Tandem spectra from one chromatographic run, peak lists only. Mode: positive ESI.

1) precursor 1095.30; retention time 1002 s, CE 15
192.20   225; 244.90   248; 250.19   221; 284.49   321; 337.32   321; 378.67   500; 453.10   287; 581.04   279; 593.60   232; 615.88   252; 633.29   225; 657.38   232; 666.24   221; 826.82   275; 835.22   298; 850.29   275; 980.25   430; 981.25   542; 982.25   835; 983.26   387; 1022.29   321; 1054.28   686; 1055.29   778; 1056.27   780; 1057.28   999; 1057.54   267; 1058.26   363; 1086.15   279

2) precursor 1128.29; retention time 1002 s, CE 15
73.04   68; 147.06   53; 147.07   56; 207.03   225; 209.02   47; 221.08   303; 221.08   89; 222.08   84; 281.05   712; 282.05   100; 295.10   82; 296.11   52; 341.01   573; 342.01   109; 355.06   999; 356.06   228; 356.07   172; 357.05   71; 401.98   61; 415.03   146; 429.08   508; 430.08   205; 431.08   130; 446.88   51; 503.10   97; 505.10   52; 510.90   53; 1128.29   627

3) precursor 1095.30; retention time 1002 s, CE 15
106.06   670; 126.37   376; 191.25   487; 280.16   500; 303.87   840; 356.06   366; 383.53   353; 438.73   378; 463.79   585; 533.83   475; 581.48   500; 587.49   999; 606.57   353; 610.94   414; 666.38   560; 749.09   475; 749.19   305; 754.76   414; 782.81   475; 842.48   402; 855.04   378; 869.24   804; 920.53   463; 994.61   439; 1002.57   378; 1061.89   402; 1095.29   317; 1095.31   426

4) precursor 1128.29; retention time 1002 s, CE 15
73.05   150; 147.06   83; 207.03   291; 216.64   51; 221.08   418; 222.08   90; 266.99   125; 267.99   53; 281.05   702; 282.04   54; 282.05   72; 283.04   89; 341.01   545; 342.01   94; 355.06   999; 356.06   131; 356.06   245; 357.06   66; 369.11   43; 400.98   44; 415.03   95; 429.08   693; 430.08   178; 431.08   209; 503.10   240; 651.13   58; 1128.28   260; 1128.30   166

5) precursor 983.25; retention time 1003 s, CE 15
73.05   214; 147.06   327; 207.03   241; 221.08   756; 222.08   261; 223.08   199; 267.99   136; 281.04   999; 282.05   863; 283.04   755; 326.96   214; 341.01   685; 342.01   325; 343.01   141; 355.06   383; 356.06   437; 357.06   263; 417.02   210; 429.08   388; 430.08   338; 431.07   384; 431.08   183; 503.09   162; 504.10   266; 506.09   144; 981.25   221; 983.23   126; 983.25   610

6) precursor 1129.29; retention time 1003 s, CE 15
147.06   214; 207.03   268; 221.08   657; 222.08   227; 225.04   91; 266.99   112; 281.04   441; 281.05   217; 282.04   209; 282.05   78; 283.05   93; 294.85   175; 326.96   68; 341.01   559; 342.01   95; 342.02   98; 343.01   138; 355.06   999; 356.06   483; 357.06   194; 379.46   125; 402.98   81; 415.03   112; 417.02   85; 429.08   401; 430.08   238; 431.08   238; 1129.29   624

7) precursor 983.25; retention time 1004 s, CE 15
73.05   100; 207.03   108; 221.08   494; 223.08   123; 266.99   126; 281.05   999; 281.74   97; 282.04   320; 282.05   208; 283.04   292; 326.96   184; 341.01   491; 342.01   123; 342.01   119; 343.01   358; 355.06   115; 355.06   327; 356.06   239; 357.06   330; 417.02   131; 429.08   359; 431.08   332; 432.07   117; 504.10   136; 505.09   178; 505.10   115; 506.09   101; 983.26   829

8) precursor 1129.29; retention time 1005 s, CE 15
73.05   122; 207.03   187; 221.08   523; 222.08   55; 266.99   173; 281.05   646; 282.04   294; 283.04   121; 295.10   57; 326.96   99; 341.01   361; 341.02   210; 342.01   211; 343.01   68; 343.02   49; 355.06   999; 356.06   330; 357.06   154; 400.97   65; 415.03   111; 416.03   59; 429.08   734; 430.08   491; 431.08   181; 503.09   103; 505.09   53; 693.37   47; 1129.29   354

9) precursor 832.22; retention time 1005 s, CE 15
73.04   73; 124.87   55; 147.06   151; 207.03   158; 221.08   291; 222.08   52; 231.10   60; 265.02   51; 266.99   210; 281.04   561; 282.04   92; 282.05   66; 282.06   58; 283.05   77; 299.06   49; 341.01   149; 342.01   52; 355.06   999; 356.06   73; 356.06   182; 357.06   128; 400.98   48; 429.07   59; 430.08   69; 482.03   73; 805.74   57; 832.21   103; 832.23   73

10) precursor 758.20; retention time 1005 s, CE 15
147.06   100; 148.06   56; 149.04   97; 207.03   195; 208.03   67; 221.08   456; 281.04   999; 282.05   369; 283.04   220; 324.98   54; 326.95   91; 341.01   545; 342.01   79; 342.02   116; 355.06   175; 356.07   82; 401.81   56; 415.03   186; 429.08   186; 445.17   67; 460.94   63; 503.10   154; 504.10   117; 505.10   101; 526.67   75; 684.93   46; 758.20   352; 758.22   70

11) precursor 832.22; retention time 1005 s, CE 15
73.05   159; 147.06   80; 207.03   95; 221.08   340; 223.07   49; 266.99   205; 267.00   220; 281.04   835; 283.04   93; 326.96   71; 327.95   57; 341.01   146; 355.06   250; 355.06   999; 356.06   280; 357.06   173; 357.06   76; 400.97   63; 401.97   114; 402.98   65; 415.03   68; 417.02   49; 420.41   54; 429.08   92; 469.60   58; 830.66   53; 832.20   47; 832.22   292

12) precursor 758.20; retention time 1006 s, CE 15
73.05   69; 147.06   236; 149.04   96; 207.02   59; 207.03   80; 221.08   288; 265.01   47; 266.99   183; 281.05   999; 282.04   257; 282.05   99; 283.05   83; 295.10   60; 322.95   48; 326.96   128; 341.01   469; 342.01   149; 343.01   76; 355.06   348; 358.06   74; 415.03   172; 417.03   75; 429.08   207; 503.09   113; 504.10   91; 505.09   65; 758.20   77; 758.21   222

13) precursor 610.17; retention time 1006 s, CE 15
54.09   130; 147.06   231; 191.76   118; 206.63   173; 221.08   778; 223.08   139; 255.97   138; 266.99   735; 281.04   765; 282.05   364; 283.04   120; 285.53   176; 314.97   120; 326.95   204; 355.06   999; 356.06   327; 356.06   203; 357.06   496; 401.98   151; 415.03   273; 438.15   140; 489.42   267; 507.97   126; 521.47   132; 527.96   153; 533.55   116; 600.15   116; 610.18   205

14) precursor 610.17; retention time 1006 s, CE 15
147.06   69; 148.07   69; 205.13   64; 221.07   96; 221.08   489; 222.08   146; 223.08   162; 250.97   66; 265.02   108; 266.99   282; 267.99   196; 281.05   579; 282.05   70; 285.04   60; 299.36   108; 326.44   275; 326.96   65; 326.97   66; 355.06   999; 356.06   420; 357.06   214; 395.41   63; 400.98   178; 415.02   79; 416.03   85; 417.03   88; 423.00   82; 539.84   69

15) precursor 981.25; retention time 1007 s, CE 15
147.06   207; 207.03   375; 208.03   165; 221.08   822; 222.08   323; 267.00   202; 281.04   981; 282.04   412; 283.04   219; 283.05   119; 295.09   116; 326.96   172; 328.96   130; 341.01   827; 342.01   368; 342.02   119; 343.01   198; 355.06   999; 356.06   262; 357.06   133; 415.03   296; 429.08   749; 430.08   301; 431.07   195; 503.10   158; 504.09   183; 505.09   135; 981.25   874

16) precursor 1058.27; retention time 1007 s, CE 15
147.06   132; 207.03   148; 209.02   88; 221.08   498; 222.08   172; 223.08   314; 268.99   105; 281.04   977; 282.05   486; 283.04   238; 284.04   223; 341.01   131; 342.01   211; 343.01   266; 344.01   117; 355.06   668; 356.06   631; 357.06   862; 358.06   422; 359.05   85; 416.04   110; 417.02   109; 430.08   176; 431.07   107; 431.08   276; 432.07   134; 505.10   113; 1058.27   999

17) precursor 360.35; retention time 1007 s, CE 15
68.83   43; 107.71   47; 173.05   43; 230.10   56; 245.00   58; 268.29   115; 268.30   478; 279.13   39; 288.89   80; 295.53   90; 303.43   248; 358.78   41; 360.35   999

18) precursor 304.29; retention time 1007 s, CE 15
86.06   332; 91.05   576; 138.95   293; 149.55   141; 151.38   119; 158.31   102; 202.99   181; 212.23   547; 219.01   141; 266.02   135; 269.64   90; 304.29   999

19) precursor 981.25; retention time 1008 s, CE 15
73.05   100; 147.06   232; 207.03   309; 208.03   85; 221.08   648; 222.08   81; 223.08   70; 266.99   148; 267.99   72; 268.99   94; 281.04   999; 282.05   263; 341.01   613; 342.01   255; 342.02   71; 343.01   152; 355.06   679; 356.06   296; 357.06   119; 415.03   147; 417.03   71; 429.08   524; 430.08   179; 431.08   168; 503.10   372; 504.09   83; 505.10   130; 981.26   620

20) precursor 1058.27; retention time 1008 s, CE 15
147.06   206; 207.03   264; 207.03   132; 208.03   174; 221.08   900; 222.08   152; 223.07   488; 281.05   937; 282.04   233; 283.04   776; 341.01   624; 343.01   356; 343.01   283; 355.06   999; 355.07   212; 356.06   533; 357.06   732; 358.06   370; 417.02   186; 429.08   226; 430.08   270; 432.08   190; 504.10   137; 506.10   201; 1056.27   168; 1058.25   327; 1058.27   988; 1058.29   406

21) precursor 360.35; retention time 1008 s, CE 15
91.05   221; 91.74   44; 159.05   75; 178.13   41; 205.66   78; 255.20   41; 262.21   68; 268.29   815; 327.96   37; 342.01   78; 360.18   47; 360.19   35; 360.35   295; 360.35   999; 360.37   244; 360.64   37

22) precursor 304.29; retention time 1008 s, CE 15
91.05   126; 91.05   438; 91.24   103; 135.84   83; 156.96   120; 187.40   151; 212.23   217; 212.24   166; 266.01   94; 268.98   109; 304.29   999

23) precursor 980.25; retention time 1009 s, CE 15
63.90   57; 73.05   100; 147.06   238; 149.04   66; 198.35   55; 207.03   385; 221.08   601; 222.08   82; 222.08   145; 244.71   61; 266.99   125; 281.04   999; 282.04   196; 326.96   147; 341.00   109; 341.01   715; 342.01   136; 355.06   777; 356.06   334; 357.06   167; 415.03   63; 429.08   685; 430.08   267; 431.08   156; 503.10   205; 504.09   159; 942.23   68; 980.26   570

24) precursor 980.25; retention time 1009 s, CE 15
73.05   120; 147.06   218; 207.03   264; 221.08   496; 222.08   84; 266.99   83; 267.00   115; 281.04   999; 282.04   282; 283.04   112; 295.10   68; 341.01   729; 342.01   98; 342.01   74; 343.00   70; 355.06   480; 356.06   156; 400.98   76; 415.02   223; 416.03   69; 429.08   300; 430.08   268; 431.07   83; 503.10   287; 504.09   119; 505.09   72; 980.25   359; 980.27   112

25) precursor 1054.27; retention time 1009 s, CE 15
73.05   69; 147.06   149; 207.03   177; 208.03   53; 221.08   521; 222.08   78; 223.08   46; 266.99   133; 281.04   720; 282.04   192; 283.04   102; 326.96   62; 341.01   421; 342.01   98; 355.06   999; 356.06   290; 357.06   147; 400.98   44; 415.03   118; 429.08   305; 430.08   77; 431.08   73; 503.09   187; 504.09   51; 1054.27   467

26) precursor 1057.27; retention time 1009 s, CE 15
73.05   121; 147.06   123; 207.03   154; 208.03   152; 221.08   794; 222.08   286; 223.08   190; 266.99   218; 281.04   776; 282.05   337; 283.04   99; 283.04   311; 326.96   98; 341.01   485; 342.01   136; 343.01   193; 355.06   963; 356.06   514; 357.06   634; 358.06   112; 416.03   168; 429.08   95; 430.08   288; 431.07   125; 431.08   103; 432.07   96; 503.09   162; 1057.27   999

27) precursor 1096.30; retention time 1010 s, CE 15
75.54   228; 100.87   307; 127.99   193; 185.34   280; 258.78   193; 281.14   280; 301.60   298; 305.19   447; 350.21   605; 351.23   324; 426.24   999; 427.36   245; 440.11   412; 508.09   298; 585.97   377; 605.17   237; 605.85   228; 707.37   202; 717.25   377; 885.71   226; 889.07   237; 953.44   324; 997.69   210; 1005.40   526; 1009.74   245; 1057.27   342; 1059.27   219; 1080.02   210

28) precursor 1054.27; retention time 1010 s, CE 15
73.05   91; 147.06   139; 207.03   241; 221.08   597; 222.08   103; 266.99   147; 281.04   811; 282.04   79; 282.05   89; 283.04   94; 295.10   51; 326.96   54; 341.01   323; 342.01   115; 355.06   999; 356.06   405; 357.06   124; 369.11   43; 400.98   94; 415.03   121; 429.08   297; 430.08   86; 431.07   57; 503.10   156; 505.09   58; 1054.27   419

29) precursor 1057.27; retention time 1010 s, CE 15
147.06   135; 207.03   335; 208.03   149; 221.08   838; 222.08   284; 223.08   118; 267.00   114; 267.99   156; 281.05   999; 282.05   410; 283.04   425; 327.96   81; 341.01   358; 342.01   297; 343.01   188; 355.06   907; 356.06   851; 357.06   557; 357.07   192; 358.06   194; 429.08   223; 430.08   214; 431.07   131; 503.09   125; 504.10   117; 505.09   130; 1055.27   81; 1057.27   971

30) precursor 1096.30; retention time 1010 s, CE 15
207.96   219; 230.10   200; 300.14   152; 334.23   228; 338.71   209; 343.01   228; 394.27   190; 399.00   238; 509.44   323; 521.91   276; 614.18   323; 624.25   190; 630.65   219; 642.82   238; 727.06   181; 801.14   181; 822.00   323; 888.32   494; 959.29   181; 970.82   181; 1010.30   371; 1046.48   190; 1053.49   171; 1056.25   751; 1057.26   703; 1059.26   206; 1059.28   410; 1096.30   999

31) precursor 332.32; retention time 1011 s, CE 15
65.04   29; 68.97   41; 85.37   23; 91.05   257; 92.06   62; 105.61   22; 122.95   27; 135.56   24; 138.95   122; 156.94   23; 162.98   55; 202.98   29; 214.51   41; 224.02   24; 231.39   24; 237.70   44; 240.26   299; 240.61   51; 241.27   52; 251.64   22; 261.06   26; 261.98   24; 266.13   32; 293.40   78; 306.00   41; 317.10   32; 319.34   22; 332.32   999

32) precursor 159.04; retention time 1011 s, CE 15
78.98   268; 106.00   155; 107.80   196; 107.91   237; 116.68   145; 117.00   999; 127.02   175; 133.54   279; 138.48   196; 141.04   557; 154.41   382; 158.68   578

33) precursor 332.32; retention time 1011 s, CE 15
81.07   30; 91.05   297; 92.06   42; 115.02   60; 119.08   55; 122.95   25; 138.95   105; 147.76   27; 177.00   25; 195.01   38; 202.98   36; 220.01   48; 240.26   623; 241.27   56; 242.27   70; 258.55   29; 261.05   74; 268.03   40; 332.32   999

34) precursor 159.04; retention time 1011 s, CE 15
79.98   714; 118.00   951; 119.01   999

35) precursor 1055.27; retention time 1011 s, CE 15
73.05   122; 147.06   158; 207.03   271; 221.08   596; 222.08   143; 223.08   58; 266.99   185; 281.04   785; 282.05   250; 283.04   134; 295.09   74; 326.96   46; 341.01   329; 342.01   159; 343.01   100; 355.06   999; 356.06   308; 357.06   193; 415.03   201; 417.02   47; 429.08   246; 430.08   117; 431.07   69; 431.08   64; 503.10   185; 1055.27   568

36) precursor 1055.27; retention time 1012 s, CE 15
147.06   142; 207.03   254; 221.08   510; 222.08   143; 223.08   46; 266.99   169; 281.05   850; 282.05   264; 283.04   129; 295.10   52; 296.10   46; 326.96   53; 341.01   368; 342.01   136; 343.01   60; 355.06   999; 356.06   312; 357.06   214; 400.97   60; 415.03   106; 416.03   85; 429.08   269; 430.08   144; 431.08   47; 503.10   139; 504.10   88; 505.10   46; 1055.27   452

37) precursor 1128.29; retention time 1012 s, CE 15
73.05   162; 147.06   243; 207.03   196; 207.03   98; 221.08   815; 222.08   105; 223.08   101; 266.99   183; 281.05   970; 282.05   211; 296.10   81; 326.96   120; 341.01   692; 342.01   165; 343.01   83; 355.06   999; 356.06   351; 357.06   163; 415.03   107; 429.08   801; 430.08   363; 431.08   175; 503.09   181; 1054.27   154; 1055.27   117; 1055.29   88; 1056.27   84; 1128.29   571

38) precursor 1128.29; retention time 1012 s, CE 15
73.05   98; 147.06   127; 207.03   278; 221.08   605; 222.08   65; 266.99   168; 281.04   699; 282.05   165; 283.04   105; 295.09   64; 326.95   45; 341.01   416; 342.01   162; 355.06   999; 356.06   361; 357.06   172; 415.02   107; 415.03   60; 429.08   633; 430.08   280; 431.08   175; 503.10   200; 504.10   69; 1128.29   455

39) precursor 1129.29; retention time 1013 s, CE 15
73.05   120; 147.06   183; 207.03   283; 221.08   643; 222.08   114; 281.05   697; 282.04   164; 283.04   144; 295.10   112; 341.01   461; 342.01   200; 343.00   84; 355.06   999; 356.06   270; 357.06   204; 400.97   67; 415.03   160; 416.03   68; 429.08   599; 430.08   300; 431.07   83; 431.08   79; 503.10   132; 783.56   107; 1055.28   98; 1056.27   131; 1095.30   70; 1129.29   712

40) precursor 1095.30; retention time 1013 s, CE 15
61.03   494; 129.78   655; 204.38   597; 284.47   494; 302.20   390; 317.99   586; 380.14   494; 388.05   425; 398.45   299; 414.64   448; 476.98   310; 548.56   379; 569.73   539; 644.84   471; 657.04   344; 747.93   562; 763.06   574; 801.46   620; 807.93   919; 827.11   448; 896.09   448; 904.21   413; 916.59   356; 939.55   310; 964.81   999; 986.10   321; 1003.80   413; 1075.28   643

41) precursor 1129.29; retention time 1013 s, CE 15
73.05   104; 147.06   149; 207.03   282; 209.03   85; 221.08   739; 222.08   99; 222.09   68; 266.99   98; 267.99   62; 281.04   654; 282.04   169; 283.05   91; 295.10   89; 341.01   493; 342.01   233; 343.00   93; 355.06   999; 356.06   345; 357.06   250; 415.03   84; 416.02   59; 429.08   507; 430.08   331; 431.08   226; 432.08   53; 503.10   83; 504.11   54; 1129.29   658

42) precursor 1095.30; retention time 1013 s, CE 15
87.17   197; 247.25   206; 298.27   170; 303.65   358; 392.89   224; 393.28   313; 455.43   161; 585.15   161; 645.54   179; 698.01   179; 712.08   269; 728.66   179; 732.83   242; 746.17   376; 749.53   286; 780.18   269; 867.21   250; 886.34   286; 913.13   421; 913.49   304; 918.06   376; 949.52   439; 970.53   278; 989.74   358; 1000.09   662; 1030.41   161; 1095.26   286; 1095.30   999

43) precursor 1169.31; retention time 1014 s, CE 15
64.56   362; 299.92   254; 330.72   240; 483.72   230; 572.40   387; 639.72   331; 686.31   251; 795.11   240; 804.77   237; 848.19   226; 888.20   366; 892.07   310; 1042.12   324; 1055.27   999; 1056.26   330; 1057.26   684; 1057.29   237; 1087.28   230; 1095.30   536; 1096.30   369; 1097.30   384; 1128.27   330; 1128.30   250; 1129.27   322; 1129.29   505; 1130.28   834; 1131.29   627; 1169.31   648

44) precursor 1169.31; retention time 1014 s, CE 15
101.89   328; 327.72   318; 340.50   703; 435.00   318; 484.21   624; 543.65   352; 545.24   454; 596.44   374; 611.71   692; 653.15   499; 762.00   386; 767.48   386; 851.20   340; 856.91   409; 902.72   556; 923.25   363; 925.59   363; 960.10   613; 960.59   352; 966.70   374; 990.54   318; 1011.20   420; 1016.52   363; 1053.78   522; 1070.56   544; 1101.00   329; 1169.31   999; 1169.33   494

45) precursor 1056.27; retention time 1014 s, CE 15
147.06   205; 207.03   323; 208.03   77; 221.08   516; 222.08   205; 223.08   152; 266.99   197; 281.04   999; 282.05   329; 283.04   71; 283.04   271; 295.10   75; 341.01   362; 342.01   215; 355.06   938; 356.06   602; 357.06   457; 415.03   87; 416.03   156; 429.08   290; 430.08   223; 431.08   183; 503.09   118; 504.09   85; 504.10   102; 505.09   100; 1054.27   119; 1056.27   870

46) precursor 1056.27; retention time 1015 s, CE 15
73.05   104; 147.06   102; 207.03   208; 221.08   822; 222.08   176; 223.08   81; 266.99   256; 281.04   719; 282.05   345; 283.04   133; 283.05   80; 284.04   75; 341.01   464; 342.01   174; 343.01   100; 355.06   999; 356.06   143; 356.06   330; 357.06   443; 358.06   100; 415.03   113; 429.08   369; 430.08   153; 431.08   71; 503.09   207; 504.09   70; 505.10   77; 1056.27   793

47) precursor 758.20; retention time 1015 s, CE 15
73.05   73; 74.20   57; 147.06   102; 149.06   72; 207.03   156; 221.07   79; 221.08   208; 225.04   51; 266.99   152; 281.04   999; 282.05   351; 283.04   81; 324.98   51; 326.16   69; 326.95   70; 326.96   125; 341.01   418; 342.01   124; 343.01   67; 355.06   127; 356.06   116; 415.03   81; 416.03   99; 429.08   179; 456.82   66; 503.10   195; 504.09   163; 758.20   272

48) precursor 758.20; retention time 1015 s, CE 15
73.05   116; 147.06   170; 149.04   41; 207.03   74; 208.03   40; 221.08   179; 266.99   85; 281.05   999; 282.04   213; 283.04   57; 324.98   52; 326.96   50; 327.96   82; 341.01   427; 342.01   140; 355.06   264; 356.07   73; 357.06   62; 415.02   131; 415.03   43; 416.02   43; 429.08   127; 481.00   44; 503.10   80; 504.10   53; 526.31   55; 537.73   53; 758.20   260

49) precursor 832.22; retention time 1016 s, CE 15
147.06   189; 157.03   73; 207.03   66; 221.08   502; 222.08   93; 223.08   72; 249.77   69; 266.99   265; 281.05   480; 282.04   141; 282.05   151; 283.04   84; 326.96   151; 341.01   192; 355.06   999; 356.06   84; 356.07   240; 357.06   258; 415.02   102; 415.03   68; 450.92   66; 489.04   75; 505.10   63; 609.03   70; 786.03   72; 795.41   86; 832.22   179; 832.23   190

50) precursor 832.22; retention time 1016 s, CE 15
73.05   125; 106.82   55; 147.06   101; 207.03   126; 221.08   442; 222.08   182; 266.99   201; 267.00   58; 281.04   719; 282.04   95; 283.04   69; 284.04   103; 341.01   269; 342.02   122; 355.06   999; 356.06   466; 356.07   149; 357.06   204; 379.79   56; 400.98   147; 415.03   244; 429.08   70; 429.09   54; 430.08   71; 504.09   75; 631.48   74; 707.32   88; 832.22   471

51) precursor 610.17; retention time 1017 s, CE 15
73.05   55; 147.06   176; 221.08   587; 222.08   108; 223.07   42; 223.08   55; 265.01   70; 266.99   999; 268.99   90; 281.05   437; 282.04   72; 283.04   164; 310.20   44; 323.00   50; 326.96   194; 327.96   46; 328.96   43; 342.01   43; 355.06   783; 356.07   360; 357.06   114; 371.10   64; 400.97   363; 401.00   55; 402.97   50; 415.03   88; 486.26   58; 610.17   182

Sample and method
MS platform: Waters SYNAPT G2-S
